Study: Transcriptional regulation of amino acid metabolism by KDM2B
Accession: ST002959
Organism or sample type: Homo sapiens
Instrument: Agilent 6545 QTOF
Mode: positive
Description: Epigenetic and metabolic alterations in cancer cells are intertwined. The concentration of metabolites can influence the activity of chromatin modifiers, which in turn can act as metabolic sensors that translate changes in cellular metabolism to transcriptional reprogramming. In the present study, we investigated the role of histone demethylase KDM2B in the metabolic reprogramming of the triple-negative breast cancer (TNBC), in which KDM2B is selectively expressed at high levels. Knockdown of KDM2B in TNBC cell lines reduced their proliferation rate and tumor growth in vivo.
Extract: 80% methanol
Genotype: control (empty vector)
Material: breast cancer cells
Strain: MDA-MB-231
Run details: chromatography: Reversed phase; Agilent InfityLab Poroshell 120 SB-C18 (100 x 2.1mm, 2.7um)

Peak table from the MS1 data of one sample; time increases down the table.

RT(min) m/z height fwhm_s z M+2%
3.51 217.1545 6.0e5 4 - -
3.51 194.1170 5.4e5 31 - -
3.51 481.1057 1.8e5 5 1 9
3.52 311.1235 8.9e5 4 1 -
3.52 318.1650 3.6e5 4 1 -
3.52 308.0729 3.2e5 4 1 -
3.52 90.0918 3.1e5 23 - -
3.52 310.1758 1.7e5 15 - -
3.54 209.0915 1.6e6 4 1 -
3.54 114.0550 2.9e5 35 - -
3.55 464.0818 8.1e5 5 1 3
3.55 314.0908 3.5e5 4 2 -
3.56 509.1545 4.7e5 5 1 -
3.58 205.0154 3.4e5 4 - -
3.58 236.0335 2.6e5 5 - -
3.58 220.1710 2.4e5 3 - -
3.58 192.1204 2.1e5 4 - -
3.58 189.0429 1.9e5 5 - -
3.58 252.1607 1.7e5 5 - -
3.60 394.1275 1.3e6 4 1 3
3.62 294.1446 1.0e6 4 1 2
3.62 235.1106 2.5e5 3 - -
3.62 383.1436 1.7e5 4 1 -
3.63 372.2105 7.7e5 4 2 -
3.63 367.1494 2.1e5 4 1 8
3.65 487.6301 2.2e5 4 2 -
3.65 332.1439 1.8e5 4 - -
3.66 122.0965 8.7e5 27 - -
3.66 380.1120 3.8e5 4 1 -
3.66 401.2143 3.4e5 4 1 -
3.66 481.1590 1.6e5 4 1 -
3.68 215.0478 1.2e6 4 1 -
3.68 160.0754 7.9e5 4 - -
3.68 278.1167 5.8e5 4 - -
3.68 267.1333 5.0e5 4 - -
3.68 169.0607 4.5e5 4 - -
3.71 281.1123 1.3e6 4 1 2
3.72 419.1229 1.7e5 4 1 -
3.73 157.1335 1.7e5 11 - -
3.74 194.0477 1.6e6 4 - -
3.74 260.1597 1.4e6 4 1 -
3.77 166.9845 2.2e5 71 - -
3.77 378.1323 2.2e5 4 1 -
3.78 134.9963 8.1e5 74 - -
3.78 149.0120 7.0e5 39 - -
3.78 360.1396 3.0e5 4 1 -
3.82 380.1120 8.9e5 4 1 4
3.83 597.1634 1.8e5 4 - -
3.83 193.9870 1.7e5 16 - -
3.84 204.1226 1.0e6 6 1 -
3.84 483.1214 3.0e5 4 1 -
3.85 267.0971 1.1e6 4 - -
3.86 235.1105 5.4e5 4 1 -
3.86 371.1921 2.6e5 5 - -
3.89 219.1334 3.5e5 3 - -
3.89 215.1386 1.9e5 13 - -
3.90 155.1064 1.6e5 94 - -
3.91 94.0417 1.3e6 5 - -
3.91 109.0650 7.5e5 4 - -
3.91 266.0106 6.5e5 6 - -
3.91 211.1435 4.5e5 7 - -
3.91 549.1544 4.4e5 3 - -
3.91 430.0809 3.9e5 5 - -
3.91 714.2332 3.8e5 3 1 -
3.91 105.0702 3.1e5 5 - -
3.91 584.3934 2.6e5 4 1 -
3.91 247.6339 2.6e5 3 - -
3.91 271.0741 2.5e5 7 - -
3.91 191.1458 2.5e5 94 - -
3.91 431.0876 2.2e5 5 - -
3.91 415.1172 2.1e5 3 - -
3.91 272.1600 2.1e5 4 - -
3.91 368.1698 1.9e5 3 - -
3.91 129.0910 1.9e5 32 - -
3.91 311.0084 1.8e5 6 - -
3.91 612.4243 1.6e5 4 - -
3.91 399.1867 1.6e5 5 - -
3.92 297.0288 1.1e6 6 1 -
3.92 93.0702 7.1e5 5 - -
3.92 250.0379 6.0e5 7 - -
3.92 86.0605 4.1e5 117 - -
3.92 148.0752 3.3e5 3 - -
3.92 550.1617 2.7e5 3 - -
3.92 369.1113 2.0e5 4 - -
3.93 293.1159 3.1e5 4 - -
3.93 534.1900 2.9e5 5 1 -
3.93 162.9914 2.3e5 333 - -
3.93 111.0441 1.6e5 101 - -
3.93 373.2803 1.6e5 3 - -
3.93 673.0810 1.6e5 5 - -
3.94 144.0654 1.2e6 5 - -
3.94 237.0863 1.2e6 4 1 -
3.94 288.1950 3.3e5 330 - -
3.95 139.0864 1.7e5 56 - -
3.97 125.0596 2.1e5 4 - -
3.97 204.0863 2.0e5 5 - -
3.98 246.1444 4.7e5 4 - -
3.98 143.0701 1.9e5 13 - -
3.98 177.9556 1.7e5 9 - -
4.01 122.0964 8.7e5 68 - -
4.03 203.1386 1.8e5 4 - -
4.04 260.1595 1.9e5 4 - -
4.06 102.9704 2.9e5 65 - -
4.06 191.9716 1.9e5 83 - -
4.07 265.1208 6.1e5 4 - -
4.07 250.0927 5.6e5 4 1 -
4.07 221.0914 4.4e5 10 1 -
4.07 249.1259 1.9e5 4 - -
4.09 232.1537 9.8e5 4 1 -
4.09 211.1074 4.7e5 4 1 -
4.10 341.1816 1.7e5 5 1 -
4.12 272.0907 1.4e6 4 2 -
4.12 472.2401 2.2e5 5 1 -
4.12 120.9808 2.1e5 32 - -
4.12 589.2827 1.6e5 4 1 -
4.13 263.0956 1.1e6 4 1 -
4.13 376.5673 1.0e6 5 3 -
4.13 564.3478 4.1e5 5 2 -
4.13 206.1021 3.2e5 6 1 -
4.13 295.1810 2.6e5 3 2 -
4.13 234.1328 2.6e5 7 - -
4.15 319.1131 5.1e5 4 1 -
4.15 364.1701 2.7e5 4 1 -
4.16 310.1280 3.0e5 9 1 -
4.16 332.1812 2.5e5 4 1 -
4.16 152.0702 1.8e5 34 - -
4.18 295.1281 1.0e6 4 1 -
4.21 215.0477 5.3e5 4 - -
4.21 169.0602 2.1e5 3 - -
4.22 192.0861 2.0e5 6 - -
4.22 333.1918 1.8e5 4 - -
4.22 237.1226 1.7e5 5 - -
4.22 189.1230 1.7e5 5 - -
4.23 311.1228 3.0e5 4 1 -
4.23 373.6143 2.1e5 5 1 -
4.24 261.1436 4.9e5 4 - -
4.25 203.1387 1.6e5 4 - -
4.27 227.1019 3.9e5 4 - -
4.28 247.1280 1.4e6 5 - -
4.28 439.1810 8.1e5 4 1 4
4.29 114.0550 3.0e5 25 - -
4.29 251.0765 2.2e5 4 - -
4.30 160.0965 3.6e5 4 - -
4.30 188.0912 2.0e5 4 - -
4.31 491.1442 8.2e5 4 1 -
4.33 100.0760 1.5e6 144 - -
4.33 260.1597 1.2e6 4 1 -
4.34 90.0917 3.4e5 34 - -
4.36 449.2241 2.8e5 4 1 -
4.36 357.1112 2.0e5 4 1 -
4.37 345.1108 4.6e5 5 1 4
4.37 464.7630 2.9e5 4 2 -
4.40 134.9963 8.3e5 232 - -
4.40 483.1218 7.1e5 4 1 9
4.40 354.0776 2.3e5 4 1 11
4.41 352.6946 7.9e5 4 2 -
4.42 434.1225 1.5e6 4 1 3
4.42 263.0693 4.1e5 5 - -
4.42 114.0914 3.1e5 9 - -
4.42 158.0962 2.4e5 68 - -
4.43 223.1074 5.7e5 4 - -
4.46 310.0881 1.6e5 4 - -
4.48 333.1652 2.2e5 5 - -
4.48 669.1850 2.1e5 4 1 -
4.49 189.1231 1.5e6 4 - -
4.49 117.1023 5.1e5 204 - -
4.51 493.1954 1.3e6 3 1 14
4.51 433.3301 2.8e5 237 - -
4.52 292.1751 4.7e5 7 - -
4.52 293.1153 1.7e5 4 - -
4.53 461.2108 1.3e6 4 1 4
4.53 184.0965 1.1e6 4 - -
4.53 492.1399 6.6e5 4 - -
4.53 245.1175 6.5e5 6 - -
4.53 320.0423 5.7e5 5 1 41
4.53 90.0554 5.5e5 4 - -
4.53 473.2106 4.4e5 3 1 -
4.53 439.2285 3.8e5 3 1 -
4.53 447.2137 3.6e5 3 1 -
4.53 304.0700 3.5e5 5 - -
4.53 258.0733 3.5e5 5 - -
4.53 305.0550 3.2e5 5 - -
4.53 98.0234 2.8e5 3 - -
4.53 477.1760 2.6e5 3 - -
4.53 472.2141 2.4e5 3 - -
4.53 517.2710 2.0e5 4 - -
4.53 309.0053 1.9e5 5 - -
4.53 492.2721 1.8e5 3 - -
4.53 452.2591 1.6e5 4 - -
4.54 319.0338 1.5e6 5 - -
4.54 307.1853 4.8e5 5 1 -
4.54 518.2680 3.6e5 4 1 -
4.54 335.1981 2.4e5 4 - -
4.54 367.1876 2.2e5 6 - -
4.54 260.1290 2.1e5 4 - -
4.55 290.1748 8.2e5 7 - -
4.55 346.1596 3.3e5 4 1 -
4.55 274.6459 1.9e5 4 - -
4.59 209.1014 2.4e5 4 - -
4.59 254.1593 2.4e5 4 - -
4.60 243.1331 1.3e6 4 1 -
4.61 302.1952 3.6e5 4 1 -
4.61 449.2233 3.0e5 4 1 6
4.61 243.6489 1.6e5 4 - -
4.65 240.1801 6.1e5 4 - -
4.65 212.1490 4.5e5 4 - -
4.66 152.1280 1.1e6 4 - -
4.66 180.1591 7.7e5 4 - -
4.66 426.4799 1.8e5 6 2 -
4.67 135.1012 6.6e5 3 - -
4.67 104.1072 4.5e5 144 - -
4.67 161.9810 2.8e5 331 - -
4.68 222.1121 1.1e6 5 1 -
4.70 382.1958 6.7e5 4 1 3
4.72 146.1173 1.2e6 6 - -
4.72 295.0775 1.8e5 4 1 -
4.73 361.1059 1.6e5 4 1 -
4.74 111.0442 9.1e5 5 - -
4.74 129.0545 3.7e5 6 - -
4.74 366.1656 2.6e5 4 - -
4.74 194.0073 1.8e5 42 - -
4.76 274.1756 2.2e5 4 - -
4.78 231.1700 3.1e5 4 - -
4.79 305.0792 1.9e5 4 - -
4.79 417.2153 1.7e5 4 2 -
4.80 208.0635 2.6e5 5 - -
4.82 218.1382 3.4e5 5 - -
4.82 239.1053 3.3e5 4 - -
4.83 235.1105 8.5e5 4 1 5
4.84 206.1021 6.1e5 6 - -
4.84 203.1387 3.6e5 4 - -
4.85 382.1604 1.9e5 5 1 -
4.88 412.7097 7.9e5 4 2 -
4.88 247.1283 1.9e5 4 - -
4.89 114.0914 2.8e5 6 - -
4.89 146.0809 1.8e5 10 - -
4.90 384.1146 2.8e5 4 1 -
4.91 311.1263 2.4e5 4 - -
4.93 297.1108 5.0e5 4 1 5
4.93 434.1224 1.8e5 8 1 -
4.95 493.1950 2.9e5 4 1 -
4.95 247.1011 2.5e5 4 2 -
4.95 387.2702 2.3e5 4 1 -
4.95 392.1479 1.6e5 5 1 -
4.96 238.1073 1.6e6 5 - -
4.96 260.1596 5.4e5 4 - -
4.96 252.6366 1.7e5 4 - -
4.97 194.1170 4.4e5 106 - -
4.97 234.1329 2.6e5 17 - -
4.97 313.6834 2.1e5 4 2 -
4.99 120.0656 2.3e5 60 - -
5.01 180.1592 1.5e6 4 1 -
5.01 135.1013 1.4e6 4 - -
5.01 224.1659 2.9e5 4 - -
5.02 245.0582 7.6e5 4 - -
5.02 146.1173 5.4e5 3 - -
5.03 290.1159 4.3e5 4 1 -
5.03 197.1282 3.5e5 5 - -
5.05 243.1824 2.4e5 5 2 -
5.06 423.1872 1.6e5 4 1 -
5.07 367.1496 8.9e5 5 1 3
5.07 481.7371 1.9e5 4 2 -
5.07 247.1281 1.6e5 5 - -
5.08 294.6746 1.6e5 5 - -
5.11 318.1652 5.7e5 4 - -
5.11 403.1815 1.6e5 4 - -
5.12 289.0492 6.1e5 6 1 -
5.12 250.1543 3.4e5 4 - -
5.13 144.0806 1.5e6 4 - -
5.13 118.0651 1.5e6 3 - -
5.13 227.0786 1.5e6 5 1 -
5.13 304.0135 6.4e5 5 - -
5.13 305.0219 5.7e5 4 1 36
5.13 113.0597 4.3e5 9 - -
5.13 143.0724 3.2e5 5 - -
5.13 319.1489 3.0e5 4 - -
5.13 237.0863 2.4e5 5 - -
5.13 366.1650 2.3e5 5 - -
5.13 336.0392 2.2e5 5 - -
5.13 203.0809 2.2e5 4 - -
5.13 293.1156 2.1e5 4 - -
5.13 407.1700 1.8e5 3 - -
5.13 243.0523 1.8e5 4 - -
5.13 462.0971 1.7e5 3 - -
5.13 463.1052 1.7e5 3 1 -
5.14 221.0917 2.6e5 5 - -
5.14 142.0648 1.8e5 4 - -
5.15 223.1070 3.8e5 4 - -
5.15 229.1544 1.7e5 14 - -
5.15 103.0867 1.6e5 78 - -
5.16 158.0836 3.7e5 5 - -
5.16 234.0788 2.5e5 3 - -
5.17 295.1642 5.4e5 4 1 -
5.17 86.0969 4.5e5 4 - -
5.17 165.1117 2.0e5 4 - -
5.21 200.0913 4.2e5 4 - -
5.22 231.1695 5.9e5 4 - -
5.23 86.0605 3.2e5 98 - -
5.23 234.1328 1.7e5 12 - -
5.25 338.2044 1.1e6 5 3 -
5.26 506.8036 4.1e5 5 2 -
5.26 311.1263 2.6e5 4 1 -
5.26 357.1112 1.9e5 4 - -
5.26 428.7467 1.8e5 4 2 -
5.27 194.0073 2.1e5 30 - -
5.28 347.1923 5.3e5 4 - -
5.31 274.1758 1.1e6 4 1 -
5.31 307.1314 3.3e5 10 - -
5.32 229.1180 3.1e5 4 - -
5.32 152.0702 1.6e5 15 - -
5.33 270.1683 3.4e5 5 2 -
5.33 264.1438 2.8e5 37 - -
5.37 177.9802 1.6e5 88 - -
5.38 190.0527 2.3e5 9 - -
5.39 222.0792 1.2e6 6 1 -
5.39 150.0579 5.1e5 4 - -
5.39 117.1023 5.0e5 235 - -
5.39 503.7337 1.8e5 4 2 -
5.40 253.1210 1.2e6 6 1 -
5.42 281.1123 1.6e6 4 1 1
5.45 277.1175 5.4e5 4 - -
5.45 424.2067 2.3e5 4 1 -
5.45 310.1489 2.2e5 4 1 -
5.45 109.1014 1.7e5 9 - -
5.48 180.1591 5.6e5 4 - -
5.48 152.1279 5.4e5 4 - -
5.48 413.2028 3.5e5 7 1 -
5.48 458.2605 2.1e5 6 1 -
5.49 293.1164 3.9e5 4 1 -
5.49 268.1034 2.3e5 261 - -
5.50 272.6413 2.5e5 4 2 -
5.51 324.0922 1.4e6 5 1 5
5.51 136.0616 1.3e6 5 - -
5.51 192.0652 8.8e5 4 1 -
5.51 323.0957 3.6e5 5 - -
5.51 342.1026 1.8e5 4 1 -
5.51 337.1122 1.7e5 5 - -
5.52 296.0802 6.0e5 5 1 -
5.52 338.1080 6.0e5 5 1 -
5.52 229.1542 2.6e5 14 - -
5.52 356.1181 2.1e5 5 1 -
5.53 258.6618 1.2e6 7 2 -
5.53 270.1537 3.9e5 4 1 -
5.53 332.1812 3.1e5 4 - -
5.53 367.1496 2.1e5 5 - -
5.53 253.1276 1.6e5 5 - -
5.56 383.1488 5.8e5 4 1 -
5.56 1094.1973 5.5e5 4 2 -
5.56 875.9581 5.0e5 4 - -
5.56 875.5586 4.7e5 4 1 -
5.56 875.7555 4.6e5 5 1 -
5.56 1093.9403 3.1e5 4 2 -
5.56 875.3562 2.4e5 4 1 -
5.56 876.1592 2.3e5 4 - -
5.57 284.2063 5.6e5 5 1 -
5.59 393.1791 4.9e5 4 1 -
5.61 166.9847 3.4e5 137 - -
5.62 160.0423 1.2e6 4 - -
5.62 178.0528 5.1e5 4 - -
5.62 195.0792 1.9e5 4 - -
5.62 250.1278 1.6e5 62 - -
5.63 687.8569 1.8e5 4 2 -
5.63 381.2183 1.7e5 4 3 -
5.64 263.1422 1.1e6 4 - -
5.65 279.1368 6.9e5 4 1 -
5.67 136.9893 8.6e5 365 - -
5.68 478.7530 2.8e5 4 2 -
5.68 353.8660 2.5e5 5 3 -
5.68 530.2954 1.6e5 4 2 -
5.70 269.0944 5.1e5 4 1 -
5.75 173.0285 9.5e5 249 - -
5.75 295.1641 2.3e5 4 1 -
5.76 216.1225 2.0e5 19 - -
5.78 527.1793 1.1e6 4 1 -
5.78 264.0931 1.1e6 4 2 -
5.80 232.1536 2.1e5 22 - -
5.81 421.2555 4.1e5 4 1 -
5.81 152.0702 1.7e5 444 - -
5.82 157.1334 1.0e6 68 - -
5.82 120.0807 6.3e5 5 - -
5.86 419.1968 4.8e5 4 2 -
5.86 190.1068 2.8e5 11 - -
5.86 277.1176 2.3e5 5 - -
5.87 333.1552 2.8e5 4 - -
5.88 181.0379 1.7e5 8 - -
5.89 160.1329 7.6e5 4 - -
5.89 246.1691 6.2e5 5 - -
5.89 262.1641 2.8e5 31 1 -
5.91 129.0908 7.0e5 6 - -
5.91 320.1677 2.5e5 5 2 -
5.92 264.1431 3.2e5 6 1 -
5.92 345.1110 2.1e5 4 - -
5.94 302.1590 2.3e5 44 1 -
5.97 217.0967 5.5e5 4 - -
5.97 470.6168 3.4e5 4 3 -
5.98 601.3338 3.1e5 6 1 9
5.98 222.0791 2.6e5 4 - -
5.98 238.0738 2.0e5 4 - -
5.98 301.1700 1.9e5 5 2 -
5.99 265.1536 1.7e5 4 - -
